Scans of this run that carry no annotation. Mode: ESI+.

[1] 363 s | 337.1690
[293.182] 100.0; [279.215] 43.3
[151.151] 41.7; [296.239] 32.1
[255.167] 28.2; [217.149] 23.2
[237.121] 18.9; [162.103] 17.0
[319.244] 15.8; [107.083] 14.3
[155.043] 14.3; [173.088] 14.3
[163.111] 13.9; [211.156] 13.5
[216.148] 13.1; [223.064] 13.1
[145.061] 11.2; [162.044] 11.2

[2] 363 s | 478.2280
[149.026] 100.0; [150.037] 50.0
[251.095] 50.0; [130.082] 44.3
[263.019] 41.5; [207.067] 39.2
[114.088] 35.7; [435.193] 33.5
[247.165] 31.8; [235.145] 29.0
[154.094] 27.8; [237.083] 27.3
[167.113] 26.7; [193.059] 26.7
[265.114] 26.7; [238.178] 25.6
[220.024] 24.5; [337.121] 24.5

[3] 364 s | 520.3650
[114.098] 100.0; [324.109] 68.0
[388.304] 54.1; [471.236] 53.4
[503.174] 52.7; [439.370] 50.0
[223.068] 48.6; [196.165] 45.8
[332.763] 43.0; [228.156] 42.3
[227.183] 41.6; [386.653] 40.9
[114.087] 39.5; [430.012] 38.9
[498.329] 38.2; [244.215] 37.2
[351.144] 36.1; [428.987] 36.1

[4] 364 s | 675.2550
[453.442] 100.0; [653.819] 90.7
[518.365] 81.3; [648.747] 70.3
[273.138] 64.1; [229.120] 62.5

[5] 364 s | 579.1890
[149.025] 100.0; [281.105] 39.3
[473.138] 14.3; [237.071] 13.3
[89.059] 10.3; [340.269] 8.7
[193.053] 7.8; [229.174] 7.8
[193.045] 7.1; [449.849] 6.5
[541.195] 6.1; [265.130] 5.9
[489.165] 5.2; [545.526] 4.8
[530.383] 4.7; [325.125] 4.5
[450.337] 4.5; [570.766] 4.3

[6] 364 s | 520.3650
[439.049] 100.0; [210.150] 73.0
[116.078] 68.8; [268.217] 65.3
[397.314] 58.9; [266.207] 53.2
[357.283] 51.8; [333.284] 46.9
[196.171] 46.1; [416.314] 43.3
[446.361] 42.6; [227.171] 41.1
[263.221] 41.1; [241.196] 40.4
[341.239] 40.4; [323.252] 39.0
[114.088] 38.8; [121.074] 38.3

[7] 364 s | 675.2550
[561.187] 100.0; [376.115] 90.3
[574.408] 67.1; [224.112] 64.6
[333.177] 59.8; [640.413] 58.6

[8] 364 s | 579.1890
[149.025] 100.0; [281.109] 23.3
[379.316] 10.6; [281.095] 10.5
[252.173] 8.3; [239.139] 8.2
[193.050] 7.6; [234.121] 7.0
[301.077] 7.0; [413.148] 6.8
[544.327] 6.8; [464.709] 6.2
[89.066] 6.1; [473.150] 6.1
[297.106] 5.8; [237.079] 5.7
[207.066] 5.6; [361.228] 5.6

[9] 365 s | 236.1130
[221.121] 100.0; [220.111] 15.3
[222.125] 14.5; [131.095] 6.7
[104.056] 5.4; [193.021] 5.0
[234.128] 4.7; [208.124] 4.4
[165.068] 4.4; [194.101] 4.4
[222.110] 4.3; [104.011] 4.2
[149.027] 3.9; [120.955] 3.8
[132.956] 3.6; [131.053] 3.3
[207.111] 3.1

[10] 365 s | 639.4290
[588.891] 100.0; [164.114] 73.3
[517.860] 68.3; [223.161] 64.3
[457.996] 61.4; [385.016] 44.5
[516.891] 44.5; [618.687] 44.5
[618.284] 43.5; [593.099] 41.6
[227.126] 40.6; [399.223] 39.6
[477.931] 39.6; [461.172] 38.6
[518.828] 37.6; [554.070] 37.6
[582.255] 35.6; [165.057] 33.7

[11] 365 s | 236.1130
[221.121] 100.0; [220.115] 16.1
[222.121] 8.1; [207.103] 4.4
[149.099] 4.2; [206.093] 4.2
[113.938] 3.4; [203.097] 3.2
[178.094] 3.0; [113.064] 3.0
[119.023] 3.0; [179.084] 2.9
[209.122] 2.9; [97.049] 2.8
[113.943] 2.7; [154.090] 2.6
[155.087] 2.6; [206.113] 2.6

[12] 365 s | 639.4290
[100.079] 100.0; [530.415] 93.8
[491.294] 66.7; [223.159] 65.4
[376.921] 59.2; [457.161] 49.4
[441.135] 45.7; [523.740] 45.7
[580.616] 45.7; [147.100] 44.4
[135.054] 43.2; [231.052] 41.9
[435.147] 40.7; [574.353] 40.7
[618.114] 40.7; [282.184] 39.5
[581.414] 39.5

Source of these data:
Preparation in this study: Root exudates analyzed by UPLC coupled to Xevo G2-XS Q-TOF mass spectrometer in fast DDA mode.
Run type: pooled QC
Project: CoverCrop RootExudates LCMS/MS DDA
